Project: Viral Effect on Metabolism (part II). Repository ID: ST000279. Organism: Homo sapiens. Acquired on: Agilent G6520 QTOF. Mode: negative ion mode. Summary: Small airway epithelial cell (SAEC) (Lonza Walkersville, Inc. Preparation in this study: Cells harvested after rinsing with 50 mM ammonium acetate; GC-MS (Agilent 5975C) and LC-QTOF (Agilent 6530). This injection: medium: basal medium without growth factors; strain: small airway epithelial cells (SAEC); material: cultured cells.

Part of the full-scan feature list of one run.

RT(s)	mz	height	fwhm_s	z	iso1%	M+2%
756	333.060	5.8e3	12	-	-	-
761	247.049	1.1e4	18	-	-	-
762	390.255	6.8e3	98	-	-	-
762	188.940	6.5e3	23	-	-	-
764	122.969	6.9e3	23	-	-	-
764	273.242	6.7e3	54	-	-	-
765	204.914	8.4e3	23	-	-	-
765	138.943	7.3e3	24	-	-	-
773	154.013	1.1e4	9	-	-	-
775	132.031	4.7e4	11	1	7	-
778	301.066	7.9e3	8	1	15	-
780	337.062	2.8e4	10	1	14	-
780	375.018	1.4e4	11	1	13	12
781	146.047	7.6e5	11	1	6	1
781	315.081	9.0e4	9	1	13	-
781	128.036	8.1e4	11	1	7	-
781	168.029	7.4e4	14	1	7	-
781	331.053	4.6e4	9	1	13	8
781	184.002	2.7e4	13	1	8	10
781	359.044	1.1e4	11	1	24	-
781	369.007	8.8e3	10	1	12	-
781	102.057	8.3e3	11	-	-	-
781	208.021	6.7e3	16	-	-	-
781	544.050	6.6e3	9	1	22	-
781	522.065	6.0e3	9	1	23	-
782	353.034	3.1e4	11	1	15	9
784	831.136	8.5e3	9	1	37	12
784	202.004	6.4e3	14	-	-	-
786	662.101	3.3e4	14	1	28	7
787	540.053	4.1e4	13	1	19	5
789	562.035	9.3e3	14	1	24	-
792	487.282	5.8e3	83	-	-	-
800	416.270	1.1e4	156	-	-	-
800	249.027	6.9e3	73	1	15	-
814	138.943	8.4e3	83	-	-	-
814	188.941	5.9e3	80	-	-	-
822	204.915	8.6e3	77	-	-	-
823	122.970	8.6e3	83	-	-	-
827	275.123	1.1e4	12	1	18	-
842	390.254	7.4e3	410	-	-	-
843	221.030	7.2e3	222	-	-	-
851	335.068	1.2e4	35	-	-	-
851	305.070	8.5e3	35	-	-	-
858	285.048	1.1e4	174	-	-	-
860	233.048	1.1e4	407	-	-	-
870	350.041	2.0e4	19	-	-	-
872	695.079	7.6e3	13	1	29	23
872	228.100	6.8e3	15	-	-	-
873	306.078	1.1e6	14	1	13	6
873	635.142	5.1e4	11	1	27	16
873	344.032	4.6e4	16	-	-	-
873	272.090	4.2e4	14	1	15	-
873	657.123	2.0e4	13	1	26	15
873	651.115	2.0e4	11	1	27	22
873	366.015	1.6e4	18	1	14	15
873	673.096	1.4e4	13	1	28	23
873	128.037	9.7e3	14	-	-	-
873	679.106	7.4e3	13	-	-	-
873	254.079	6.9e3	12	-	-	-
873	288.068	6.3e3	14	-	-	-
873	346.031	6.2e3	15	-	-	-
874	328.059	1.3e5	16	1	14	7
875	143.048	1.0e4	15	-	-	-
876	345.036	6.3e3	14	-	-	-
885	248.977	2.1e4	15	-	-	-
890	345.081	2.9e4	10	1	14	13
890	172.038	2.6e4	10	2	15	-
890	367.063	1.1e4	10	1	20	-
891	488.963	5.8e3	41	-	-	-
892	249.025	6.3e3	30	-	-	-
898	438.966	5.9e3	43	-	-	-
898	330.983	5.8e3	78	-	-	-
900	338.086	5.9e3	10	1	24	19
902	447.275	6.5e3	411	-	-	-
906	329.034	1.1e4	10	1	15	-
908	449.292	6.2e3	410	-	-	-
911	210.032	7.9e3	9	-	-	-
912	188.058	3.0e4	9	1	16	-
913	174.045	1.6e4	7	-	-	-
917	161.047	2.0e4	9	1	9	-
919	238.980	1.8e4	18	1	7	-
919	130.995	1.2e4	24	-	-	-
919	613.141	6.9e3	10	1	26	-
920	147.031	1.7e4	11	-	-	-
923	133.016	1.6e5	9	1	4	1
923	115.005	3.2e4	10	1	5	-
923	71.016	6.7e3	9	-	-	-
923	154.992	5.9e3	5	-	-	-
926	112.042	9.7e3	9	-	-	-
929	188.983	2.5e4	14	-	-	-
930	171.008	9.3e3	11	-	-	-
930	353.052	8.0e3	15	1	36	-
931	229.014	8.1e3	10	-	-	-
935	628.056	1.5e4	12	1	22	7
936	606.075	6.1e4	11	1	20	6
938	265.045	5.2e4	12	-	-	-
938	259.025	2.8e4	12	-	-	-
940	133.013	6.3e3	6	-	-	-
940	96.972	6.3e3	13	-	-	-
942	565.048	9.9e4	10	1	18	5
